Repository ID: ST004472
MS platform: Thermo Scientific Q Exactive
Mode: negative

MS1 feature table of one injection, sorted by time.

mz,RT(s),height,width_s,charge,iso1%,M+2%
165.055,170,1.3e5,6,-,-,-
210.931,170,1.2e5,10,-,-,-
151.040,170,1.1e5,18,-,-,-
385.178,170,1.0e5,5,-,-,-
196.025,170,8.4e4,6,-,-,-
95.010,170,6.3e4,6,-,-,-
355.168,170,6.2e4,5,-,-,-
235.181,170,5.8e4,5,-,-,-
119.976,170,5.0e4,9,-,-,-
161.108,170,5.0e4,18,-,-,-
255.009,170,4.5e4,3,-,-,-
378.053,170,4.2e4,3,-,-,-
182.046,171,2.6e5,28,1,11,-
255.171,171,8.6e4,5,-,-,-
166.014,171,6.2e4,13,-,-,-
250.981,171,6.1e4,7,-,-,-
454.051,171,5.7e4,5,-,-,-
192.030,171,4.4e4,6,-,-,-
178.051,171,4.1e4,6,-,-,-
141.067,171,4.1e4,29,-,-,-
169.098,171,4.7e5,5,1,12,-
142.087,171,3.7e5,5,-,-,-
101.024,171,3.0e5,6,-,-,-
213.015,171,6.3e4,8,-,-,-
200.093,171,5.1e4,5,-,-,-
389.049,172,3.1e5,5,-,-,-
136.015,172,8.0e4,7,-,-,-
138.056,172,6.2e4,16,-,-,-
99.926,172,5.4e4,42,-,-,-
163.015,172,4.6e4,7,-,-,-
318.167,172,4.2e4,4,-,-,-
325.165,172,4.1e4,6,-,-,-
226.061,173,4.3e5,6,1,10,-
218.046,173,2.8e5,6,1,11,-
150.009,173,1.1e5,5,-,-,-
107.050,173,6.8e4,10,-,-,-
144.066,173,6.1e4,32,-,-,-
157.040,173,5.4e4,4,-,-,-
405.285,173,4.8e4,7,-,-,-
491.358,174,2.5e5,6,1,26,-
224.954,174,4.4e4,5,-,-,-
129.092,175,2.0e5,10,1,8,-
301.060,175,6.3e4,5,-,-,-
241.039,176,4.4e5,6,1,8,9
136.026,176,7.8e4,9,-,-,-
195.033,176,6.8e4,5,-,-,-
223.037,176,5.2e4,3,-,-,-
189.067,176,4.1e4,8,-,-,-
336.898,176,1.1e5,17,1,19,-
242.038,176,6.7e4,5,-,-,-
217.062,177,1.7e5,6,1,14,-
181.035,177,5.4e4,6,-,-,-
466.302,177,5.3e4,6,-,-,-
146.024,178,4.1e5,6,1,8,-
154.014,179,2.8e5,21,1,7,-
146.061,179,1.5e5,6,1,13,-
139.007,179,1.2e5,5,-,-,-
157.997,179,9.2e4,3,-,-,-
100.004,179,5.9e4,7,-,-,-
122.024,179,5.6e4,27,-,-,-
155.082,179,5.5e4,12,-,-,-
380.033,179,4.7e4,7,-,-,-
128.071,179,4.2e4,7,-,-,-
219.106,180,7.1e4,6,-,-,-
169.077,180,4.3e4,9,-,-,-
171.102,181,7.6e4,20,-,-,-
311.150,181,7.0e4,6,-,-,-
885.548,182,2.4e5,4,1,46,14
158.123,182,1.2e5,5,-,-,-
345.087,182,4.7e4,8,-,-,-
157.997,183,3.8e5,10,1,8,-
766.539,183,3.7e5,6,1,50,11
790.538,183,1.2e5,5,1,45,12
417.155,183,4.7e4,6,1,26,-
477.176,183,4.2e4,5,1,26,-
762.507,184,1.2e5,5,1,47,-
150.002,184,6.2e4,8,-,-,-
764.524,184,5.3e4,5,1,47,-
206.082,184,4.6e4,6,-,-,-
158.124,184,3.9e5,4,1,11,-
738.507,184,9.4e4,4,1,40,-
108.045,185,6.3e4,7,-,-,-
166.051,185,4.2e4,10,-,-,-
134.894,186,1.6e5,5,-,-,-
242.176,186,1.0e5,4,-,-,-
181.077,186,1.0e5,4,-,-,-
248.080,186,9.0e4,8,2,26,-
71.013,186,5.8e4,7,-,-,-
136.891,186,5.4e4,4,-,-,-
98.025,186,1.9e5,28,-,-,-
251.013,186,9.6e4,17,-,-,-
167.061,186,9.6e4,4,-,-,-
84.020,186,6.8e4,6,-,-,-
157.087,186,5.1e4,46,-,-,-
120.056,186,4.7e4,6,-,-,-
224.067,186,4.6e4,4,-,-,-
171.056,186,4.2e4,6,-,-,-
172.040,187,2.7e5,5,1,11,-
85.029,187,1.9e5,10,-,-,-
137.024,187,1.5e5,5,-,-,-
92.025,187,1.3e5,5,-,-,-
149.024,187,9.9e4,7,-,-,-
210.931,187,9.8e4,6,-,-,-
842.555,187,9.3e4,4,1,41,20
136.040,187,7.9e4,12,-,-,-
313.094,187,5.3e4,5,-,-,-
864.575,187,5.1e4,5,1,55,-
818.554,187,4.5e4,5,1,41,-
117.056,187,4.3e4,11,-,-,-
892.606,187,4.1e4,4,1,53,-
208.934,187,2.5e5,6,-,-,-
149.001,187,2.4e5,5,-,-,-
406.167,187,2.2e5,12,1,25,-
224.165,187,2.0e5,7,1,16,-
91.022,187,1.8e5,6,-,-,-
868.606,187,1.6e5,5,1,56,14
93.034,187,1.4e5,6,-,-,-
840.575,187,1.2e5,4,1,47,-
241.073,187,1.2e5,6,-,-,-
870.585,187,1.2e5,5,1,49,18
239.032,187,1.1e5,5,-,-,-
148.906,187,1.1e5,3,-,-,-
167.020,187,7.5e4,6,-,-,-
250.981,187,6.9e4,8,-,-,-
816.575,187,6.2e4,6,1,56,-
235.181,187,5.8e4,5,-,-,-
242.007,187,5.0e4,6,-,-,-
286.912,187,4.5e4,12,-,-,-
161.035,187,4.5e4,13,-,-,-
106.041,187,4.5e4,12,-,-,-
170.082,187,4.3e4,8,-,-,-
125.899,188,2.0e5,16,-,-,-
222.052,188,8.2e4,4,-,-,-
242.103,188,7.5e4,7,-,-,-
186.077,188,4.3e4,9,-,-,-
197.093,188,4.2e4,45,-,-,-
158.123,189,1.1e5,6,-,-,-
94.951,189,8.5e4,4,-,-,-
127.897,189,1.1e5,13,-,-,-
125.900,190,2.9e5,15,-,-,-
194.906,190,1.6e5,15,-,-,-
119.035,190,5.6e4,20,-,-,-
96.977,191,1.6e5,42,-,-,-
95.010,191,8.0e4,15,-,-,-
320.047,191,7.7e4,14,-,-,-
236.953,191,7.5e4,23,1,20,-
310.902,191,6.2e4,19,-,-,-
355.978,191,4.3e4,12,-,-,-
105.989,191,3.8e5,32,-,-,-
278.000,191,2.9e5,14,-,-,-
313.931,191,2.0e5,12,1,14,10
94.951,191,7.7e4,12,-,-,-
156.991,191,6.7e4,24,-,-,-
217.836,191,5.6e4,18,-,-,-
135.031,191,5.5e4,17,-,-,-
237.950,191,4.5e4,14,-,-,-
96.985,191,4.4e4,31,-,-,-
156.944,191,4.4e4,16,-,-,-
146.966,192,3.0e5,9,-,-,-
215.837,192,1.1e5,20,-,-,-
217.003,192,4.5e4,9,-,-,-
99.006,192,2.6e5,18,-,-,-
232.979,192,1.6e5,19,-,-,-
155.947,192,7.5e4,18,-,-,-
197.994,193,4.4e4,19,-,-,-
196.994,194,4.1e5,23,1,4,-
166.983,194,1.7e5,22,-,-,-
173.957,194,1.5e5,19,-,-,-
116.071,194,1.0e5,28,-,-,-
292.891,194,4.3e4,17,-,-,-
158.123,194,2.0e5,6,-,-,-
232.924,194,1.4e5,15,-,-,-
174.954,194,9.9e4,21,-,-,-
254.961,194,7.1e4,18,-,-,-
142.020,194,4.2e4,14,-,-,-
221.030,195,6.4e4,20,-,-,-
100.985,195,5.9e4,29,-,-,-
134.047,195,4.4e5,29,-,-,-
147.946,195,1.7e5,27,-,-,-
165.894,195,7.6e4,20,-,-,-
205.867,195,6.5e4,18,-,-,-
113.022,195,6.5e4,15,-,-,-
176.983,195,4.7e4,21,-,-,-
181.009,196,9.6e4,14,-,-,-
203.869,196,7.4e4,14,-,-,-
194.939,196,7.3e4,21,-,-,-
186.973,196,6.4e4,21,-,-,-
204.970,196,5.8e4,11,-,-,-
336.978,196,4.3e4,19,-,-,-
162.960,196,4.3e4,12,-,-,-
71.013,196,4.2e4,7,-,-,-
146.908,197,3.6e5,32,-,-,-
148.906,197,1.7e5,29,-,-,-
163.896,197,8.9e4,21,-,-,-
103.956,197,4.6e4,23,-,-,-
115.939,197,5.3e4,28,-,-,-
171.847,198,2.3e5,18,-,-,-
294.931,198,1.7e5,19,-,-,-
149.944,198,7.9e4,25,-,-,-
169.017,198,6.9e4,27,-,-,-
338.976,198,4.2e4,16,-,-,-
157.997,199,4.2e5,8,-,-,-
108.996,199,3.7e5,27,-,-,-
158.125,199,1.7e5,2,-,-,-
94.951,199,7.8e4,7,-,-,-
80.893,199,6.3e4,12,-,-,-
78.896,199,5.5e4,12,-,-,-
140.919,200,4.5e5,23,-,-,-
224.763,200,8.7e4,18,-,-,-
95.010,200,7.5e4,10,-,-,-
305.023,200,4.8e4,12,-,-,-
158.124,201,4.7e5,6,-,-,-
330.861,201,2.2e5,15,1,15,99
296.929,201,1.9e5,20,-,-,-
253.883,201,6.6e4,17,-,-,-
121.004,201,4.2e4,193,-,-,-
222.764,202,1.2e5,18,-,-,-
157.053,202,8.3e4,7,-,-,-
255.881,202,6.0e4,16,-,-,-
220.766,202,5.2e4,16,-,-,-
257.733,203,4.2e4,22,-,-,-
301.683,204,7.7e4,16,-,-,-
163.040,205,4.5e5,21,1,10,-
190.087,205,3.3e5,18,-,-,-
182.825,205,7.6e4,16,-,-,-
94.951,205,7.3e4,15,-,-,-
143.990,205,1.5e5,3,-,-,-
303.681,205,9.4e4,14,-,-,-
305.679,205,5.5e4,14,-,-,-
144.100,206,1.5e5,3,-,-,-
157.053,206,1.2e5,6,-,-,-
159.128,206,7.0e4,11,-,-,-
191.090,206,4.1e4,18,-,-,-
159.001,208,6.0e4,4,-,-,-
95.010,208,7.0e4,13,-,-,-
80.940,209,5.2e4,9,-,-,-
78.941,209,4.3e4,9,-,-,-
160.067,209,3.0e5,26,1,5,-
169.040,209,9.0e4,33,1,14,-
157.053,210,1.3e5,8,-,-,-
144.099,210,1.1e5,7,-,-,-
81.045,211,9.6e4,31,-,-,-
80.893,211,4.4e4,9,-,-,-
143.991,211,1.8e5,14,1,10,-
160.065,211,1.1e5,27,-,-,-
176.071,212,2.2e5,29,-,-,-
156.045,212,7.9e4,25,-,-,-
143.990,213,1.7e5,6,-,-,-
130.059,214,1.8e5,4,1,12,-
225.139,215,4.7e4,23,-,-,-
169.077,216,6.0e4,21,-,-,-
218.082,216,5.1e4,26,-,-,-
281.248,217,1.9e5,16,1,24,-
361.064,217,9.1e4,17,1,17,-
145.042,217,5.8e4,23,-,-,-
130.931,217,8.2e4,33,-,-,-
283.415,217,4.2e4,6,-,-,-
309.170,218,6.6e4,9,-,-,-
188.905,218,5.3e4,58,-,-,-
120.045,219,7.9e4,30,-,-,-
279.233,220,1.3e5,16,-,-,-
148.906,220,8.0e4,14,-,-,-
159.128,220,6.2e4,8,-,-,-
146.061,220,8.8e4,20,-,-,-
211.036,220,4.9e4,17,-,-,-
143.989,221,1.4e5,7,-,-,-
255.362,221,9.6e4,8,-,-,-
255.101,221,7.8e4,5,-,-,-
447.134,221,1.6e5,11,-,-,-
248.997,221,1.5e5,13,-,-,-
414.301,221,5.5e4,18,1,36,-
158.125,222,4.3e5,4,-,-,-
158.124,223,4.5e5,10,-,-,-
157.996,223,2.9e5,4,-,-,-
164.035,225,4.7e5,13,1,8,-
92.050,225,2.1e5,10,1,7,-
255.104,225,1.0e5,10,-,-,-
144.101,225,1.5e5,13,-,-,-
269.248,226,8.2e4,16,-,-,-
315.254,226,4.1e4,16,-,-,-
257.240,226,1.1e5,10,-,-,-
143.990,227,8.7e4,7,-,-,-
95.010,228,4.5e4,13,-,-,-
295.182,229,4.1e4,4,-,-,-
264.008,229,1.4e5,23,1,12,-
181.941,229,5.0e4,10,-,-,-
255.102,231,9.5e4,4,1,18,-
236.105,232,2.9e5,34,-,-,-
157.998,232,2.7e5,4,-,-,-
257.240,232,9.3e4,4,-,-,-
255.364,232,6.4e4,6,-,-,-
356.171,233,2.1e5,17,1,18,-
158.125,233,2.3e5,4,1,12,-
144.101,233,5.1e4,6,-,-,-
157.997,234,1.8e5,2,-,-,-
241.217,236,1.0e5,37,-,-,-
148.906,236,5.1e4,18,-,-,-
143.990,236,4.7e4,7,-,-,-
96.960,237,1.1e5,3,-,-,-
181.077,238,1.4e5,17,-,-,-
165.040,239,9.4e4,37,-,-,-
258.921,244,1.8e5,15,-,-,-
107.050,244,1.1e5,25,-,-,-
221.104,244,1.1e5,59,-,-,-
276.931,244,9.4e4,52,-,-,-
98.949,244,8.9e4,42,-,-,-
149.969,244,6.7e4,17,-,-,-
186.077,244,6.4e4,21,-,-,-
282.073,244,5.7e4,16,-,-,-
226.995,244,5.2e4,14,-,-,-
105.979,245,1.5e5,19,-,-,-
213.186,245,9.6e4,19,-,-,-
339.927,245,6.3e4,14,-,-,-
222.990,245,6.3e4,12,-,-,-
167.061,247,3.0e5,12,1,9,-
146.966,247,2.8e5,15,-,-,-
205.159,247,6.2e4,46,-,-,-
401.088,248,1.8e5,13,1,22,-
214.108,248,1.4e5,12,-,-,-
301.119,248,8.3e4,14,-,-,-
365.118,248,5.0e4,13,-,-,-
134.973,248,4.7e4,12,-,-,-
183.066,250,3.1e5,25,1,9,-
118.030,250,2.5e5,27,1,14,-
223.028,250,1.5e5,18,-,-,-
198.954,250,1.4e5,14,-,-,-
167.019,250,1.0e5,10,-,-,-
159.009,250,5.1e4,12,-,-,-
161.108,250,4.6e4,67,-,-,-
90.035,250,4.4e4,16,-,-,-
155.947,250,4.2e4,13,-,-,-
95.980,251,3.8e5,82,-,-,-
132.082,251,3.5e5,10,1,10,-
203.082,251,3.4e5,9,1,13,-
96.977,251,2.5e5,82,-,-,-
221.154,251,2.5e5,18,-,-,-
176.071,251,2.4e5,12,-,-,-
165.040,251,2.0e5,14,-,-,-
187.051,251,1.8e5,17,-,-,-
205.062,251,1.3e5,10,-,-,-
249.088,251,1.2e5,10,-,-,-
143.061,251,1.1e5,17,-,-,-
232.979,251,1.0e5,12,-,-,-
313.078,251,8.6e4,15,-,-,-
220.147,251,8.4e4,18,-,-,-
235.121,251,7.7e4,16,-,-,-
153.067,251,7.4e4,13,-,-,-
136.991,251,6.9e4,92,-,-,-
291.114,251,6.7e4,13,-,-,-
215.119,251,6.0e4,12,-,-,-
91.022,251,5.8e4,14,-,-,-
131.061,251,4.6e4,7,-,-,-
176.983,251,4.1e4,13,-,-,-
269.212,252,4.6e5,7,1,17,-
179.035,252,3.2e5,19,1,13,-
185.154,252,3.1e5,10,-,-,-
239.059,252,2.6e5,21,-,-,-
297.243,252,2.4e5,14,1,19,-
108.045,252,1.7e5,10,-,-,-
281.248,252,1.4e5,16,-,-,-
287.104,252,1.4e5,7,-,-,-
331.267,252,1.0e5,13,-,-,-
152.046,252,9.9e4,13,-,-,-
391.288,252,9.7e4,14,-,-,-
201.103,252,8.5e4,6,-,-,-
137.940,252,8.3e4,12,-,-,-
180.030,252,8.0e4,11,-,-,-
352.213,252,6.9e4,17,-,-,-
253.087,252,6.6e4,6,-,-,-
149.009,252,5.9e4,13,-,-,-
209.067,252,5.8e4,9,-,-,-
327.181,252,5.4e4,10,-,-,-
213.015,252,4.9e4,21,-,-,-
221.121,252,4.8e4,12,-,-,-
351.221,252,4.8e4,7,-,-,-
325.184,252,4.5e4,10,-,-,-
241.066,252,4.4e4,6,-,-,-
103.040,252,4.4e4,76,-,-,-
120.056,252,4.3e4,61,-,-,-
237.109,252,4.1e4,14,-,-,-
80.917,254,4.0e5,19,-,-,-
78.919,254,3.5e5,19,-,-,-
181.017,254,3.1e5,19,1,14,-
166.051,254,2.7e5,9,-,-,-
135.945,254,2.5e5,13,-,-,-
147.012,254,1.9e5,17,-,-,-
200.093,254,1.6e5,7,-,-,-
191.979,254,1.6e5,10,-,-,-
99.009,254,1.6e5,16,-,-,-
151.040,254,1.5e5,22,-,-,-
167.020,254,1.5e5,6,-,-,-
253.144,254,1.5e5,6,-,-,-
137.986,254,1.2e5,21,-,-,-
156.001,254,1.2e5,95,-,-,-
196.025,254,1.2e5,17,-,-,-
156.066,254,1.1e5,7,-,-,-
209.154,254,1.1e5,7,-,-,-
158.028,254,9.0e4,9,-,-,-
289.102,254,8.6e4,6,-,-,-
122.976,254,7.9e4,40,-,-,-
